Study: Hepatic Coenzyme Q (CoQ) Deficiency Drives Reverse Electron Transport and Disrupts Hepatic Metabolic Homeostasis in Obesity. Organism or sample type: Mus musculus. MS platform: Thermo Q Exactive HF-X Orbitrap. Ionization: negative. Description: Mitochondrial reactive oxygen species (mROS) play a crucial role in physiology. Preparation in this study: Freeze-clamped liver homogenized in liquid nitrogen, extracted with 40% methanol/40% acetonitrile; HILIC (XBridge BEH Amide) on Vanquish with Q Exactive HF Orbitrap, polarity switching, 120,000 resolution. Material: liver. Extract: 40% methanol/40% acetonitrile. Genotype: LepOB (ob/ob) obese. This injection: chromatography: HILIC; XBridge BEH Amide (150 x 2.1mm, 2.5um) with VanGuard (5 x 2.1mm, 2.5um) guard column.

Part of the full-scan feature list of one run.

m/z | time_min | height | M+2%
178.816 | 6.47 | 7.2e4 | -
95.980 | 6.47 | 4.6e4 | -
227.794 | 6.47 | 4.5e4 | -
256.809 | 6.47 | 3.4e4 | -
241.968 | 6.47 | 3.4e4 | -
135.929 | 6.47 | 2.8e4 | -
136.834 | 6.47 | 2.4e4 | -
314.980 | 6.47 | 2.4e4 | -
332.660 | 6.47 | 2.2e4 | -
209.030 | 6.47 | 2.2e4 | -
132.924 | 6.47 | 1.8e4 | -
258.806 | 6.47 | 1.8e4 | -
103.040 | 6.49 | 7.2e4 | -
115.040 | 6.49 | 5.8e4 | -
132.840 | 6.49 | 4.3e4 | -
327.046 | 6.49 | 3.9e4 | -
396.983 | 6.49 | 2.5e4 | -
159.078 | 6.49 | 2.3e4 | -
298.984 | 6.49 | 1.6e4 | -
202.988 | 6.49 | 1.6e4 | -
176.984 | 6.51 | 5.4e4 | -
255.770 | 6.53 | 2.5e4 | -
135.971 | 6.53 | 1.6e4 | -
374.992 | 6.56 | 9.7e4 | -
236.971 | 6.56 | 6.9e4 | -
116.973 | 6.56 | 6.4e4 | -
254.961 | 6.56 | 3.3e4 | -
302.999 | 6.56 | 2.8e4 | -
146.966 | 6.56 | 2.6e4 | -
326.909 | 6.56 | 2.5e4 | -
96.970 | 6.56 | 1.6e4 | -
234.976 | 6.58 | 1.6e5 | -
159.887 | 6.58 | 6.3e4 | -
127.051 | 6.58 | 4.6e4 | -
220.945 | 6.58 | 4.0e4 | -
332.982 | 6.58 | 3.8e4 | -
456.995 | 6.58 | 3.6e4 | -
177.040 | 6.58 | 3.5e4 | -
143.071 | 6.58 | 3.3e4 | -
134.779 | 6.58 | 2.4e4 | -
134.951 | 6.58 | 2.4e4 | -
132.784 | 6.58 | 2.1e4 | -
130.087 | 6.58 | 2.0e4 | -
178.979 | 6.58 | 1.8e4 | -
216.827 | 6.58 | 1.8e4 | -
259.130 | 6.58 | 1.6e4 | -
140.987 | 6.60 | 4.7e4 | -
132.067 | 6.60 | 4.1e4 | -
159.066 | 6.60 | 3.3e4 | -
568.976 | 6.60 | 2.9e4 | -
132.840 | 6.60 | 2.5e4 | -
121.030 | 6.62 | 1.6e5 | -
338.999 | 6.62 | 1.3e5 | -
322.967 | 6.62 | 1.1e5 | -
404.970 | 6.62 | 7.0e4 | -
87.045 | 6.62 | 6.3e4 | -
157.872 | 6.62 | 5.6e4 | -
444.963 | 6.62 | 4.9e4 | -
236.953 | 6.62 | 4.7e4 | -
217.062 | 6.62 | 2.5e4 | -
344.958 | 6.62 | 2.1e4 | -
216.945 | 6.62 | 2.0e4 | -
134.837 | 6.62 | 1.8e4 | -
118.927 | 6.62 | 1.6e4 | -
256.996 | 6.64 | 1.7e5 | -
362.960 | 6.64 | 7.3e4 | -
117.929 | 6.64 | 6.9e4 | -
181.917 | 6.64 | 6.0e4 | -
428.932 | 6.64 | 4.7e4 | -
262.955 | 6.64 | 4.6e4 | -
114.934 | 6.64 | 2.7e4 | -
414.985 | 6.64 | 1.8e4 | -
226.801 | 6.64 | 1.6e4 | -
193.036 | 6.66 | 9.9e4 | -
195.906 | 6.66 | 7.1e4 | -
286.916 | 6.66 | 4.6e4 | -
468.924 | 6.66 | 4.5e4 | -
510.934 | 6.66 | 3.0e4 | -
202.026 | 6.66 | 2.4e4 | -
200.119 | 6.66 | 1.9e4 | -
115.004 | 6.68 | 1.1e5 | -
458.910 | 6.68 | 1.9e4 | -
130.051 | 6.71 | 1.9e5 | -
143.916 | 6.71 | 1.2e5 | -
166.018 | 6.71 | 3.4e4 | -
212.054 | 6.71 | 2.7e4 | -
416.899 | 6.71 | 2.3e4 | -
173.082 | 6.71 | 2.2e4 | -
216.796 | 6.71 | 2.1e4 | -
474.941 | 6.71 | 1.8e4 | -
181.940 | 6.74 | 2.8e4 | -
205.073 | 6.74 | 2.2e4 | -
192.912 | 6.74 | 2.0e4 | -
76.970 | 6.78 | 1.3e5 | -
100.986 | 6.78 | 7.9e4 | -
178.986 | 6.78 | 1.8e4 | -
132.982 | 6.80 | 2.1e5 | -
87.045 | 6.80 | 8.8e4 | -
90.971 | 6.80 | 8.1e4 | -
194.901 | 6.80 | 7.5e4 | -
195.200 | 6.80 | 7.4e4 | -
194.951 | 6.80 | 5.9e4 | -
280.029 | 6.80 | 5.5e4 | -
173.093 | 6.80 | 4.7e4 | -
195.727 | 6.80 | 3.5e4 | -
194.379 | 6.80 | 3.2e4 | -
368.919 | 6.80 | 2.6e4 | -
182.013 | 6.80 | 2.6e4 | -
80.012 | 6.80 | 1.9e4 | -
228.205 | 6.80 | 1.9e4 | -
413.091 | 6.82 | 2.1e5 | -
277.054 | 6.82 | 1.9e5 | -
359.057 | 6.82 | 6.9e4 | -
293.019 | 6.82 | 3.6e4 | -
369.016 | 6.82 | 3.6e4 | -
75.009 | 6.82 | 3.5e4 | -
381.039 | 6.82 | 3.3e4 | -
316.994 | 6.82 | 3.3e4 | -
375.022 | 6.82 | 3.0e4 | -
397.004 | 6.82 | 2.3e4 | -
195.426 | 6.82 | 2.2e4 | -
243.049 | 6.82 | 2.0e4 | -
405.001 | 6.82 | 1.9e4 | -
214.833 | 6.82 | 1.6e4 | -
294.947 | 6.84 | 1.8e5 | -
277.974 | 6.84 | 1.1e5 | -
299.036 | 6.84 | 1.1e5 | -
166.018 | 6.84 | 5.8e4 | -
456.021 | 6.84 | 4.9e4 | -
122.022 | 6.84 | 4.6e4 | -
391.110 | 6.84 | 4.4e4 | -
432.974 | 6.84 | 4.3e4 | -
296.945 | 6.84 | 3.4e4 | -
414.964 | 6.84 | 3.4e4 | -
196.901 | 6.84 | 3.3e4 | -
526.966 | 6.84 | 3.3e4 | -
322.997 | 6.84 | 3.3e4 | -
321.018 | 6.84 | 3.0e4 | -
318.992 | 6.84 | 2.5e4 | -
237.007 | 6.84 | 2.2e4 | -
387.078 | 6.84 | 2.1e4 | -
194.800 | 6.84 | 2.0e4 | -
279.033 | 6.84 | 1.9e4 | -
371.012 | 6.84 | 1.8e4 | -
448.989 | 6.84 | 1.8e4 | -
194.677 | 6.84 | 1.6e4 | -
450.985 | 6.86 | 2.0e5 | 62
483.133 | 6.86 | 1.8e5 | -
423.112 | 6.86 | 1.2e5 | -
373.008 | 6.86 | 7.3e4 | -
368.063 | 6.86 | 6.9e4 | -
505.115 | 6.86 | 6.4e4 | -
276.875 | 6.86 | 5.6e4 | -
308.042 | 6.86 | 4.7e4 | -
352.856 | 6.86 | 4.3e4 | -
274.879 | 6.86 | 3.1e4 | -
354.853 | 6.86 | 1.9e4 | -
376.856 | 6.89 | 1.5e5 | -
374.860 | 6.89 | 7.7e4 | -
129.092 | 6.89 | 6.2e4 | -
404.105 | 6.89 | 5.1e4 | -
445.094 | 6.89 | 4.2e4 | -
200.893 | 6.89 | 3.5e4 | -
375.003 | 6.89 | 3.2e4 | -
160.934 | 6.89 | 2.9e4 | -
159.030 | 6.89 | 2.1e4 | -
195.102 | 6.91 | 1.2e5 | -
181.940 | 6.91 | 9.4e4 | -
379.851 | 6.91 | 4.0e4 | -
340.925 | 6.91 | 3.4e4 | -
238.878 | 6.91 | 3.4e4 | -
338.930 | 6.91 | 2.4e4 | -
194.945 | 6.91 | 1.8e4 | -
121.030 | 6.93 | 1.8e5 | -
76.970 | 6.93 | 1.8e5 | -
187.098 | 6.93 | 1.6e5 | -
78.966 | 6.93 | 1.1e5 | -
458.910 | 6.93 | 3.7e4 | -
284.268 | 6.93 | 3.4e4 | -
334.778 | 6.93 | 2.2e4 | -
119.062 | 6.93 | 1.6e4 | -
181.917 | 6.96 | 6.1e4 | -
249.987 | 6.96 | 2.8e4 | -
157.051 | 6.96 | 2.5e4 | -
165.019 | 6.98 | 1.2e5 | -
171.039 | 6.98 | 7.3e4 | -
232.014 | 6.98 | 5.8e4 | -
171.923 | 6.98 | 5.1e4 | -
434.948 | 6.98 | 4.8e4 | -
114.017 | 6.98 | 4.7e4 | -
134.046 | 6.98 | 3.9e4 | -
182.922 | 6.98 | 3.4e4 | -
244.906 | 6.98 | 2.7e4 | -
392.880 | 6.98 | 2.0e4 | -
181.960 | 6.98 | 1.9e4 | -
145.062 | 7.00 | 3.0e4 | -
173.922 | 7.00 | 1.8e4 | -
534.896 | 7.00 | 1.8e4 | -
383.843 | 7.00 | 1.7e4 | -
372.865 | 7.00 | 1.6e4 | -
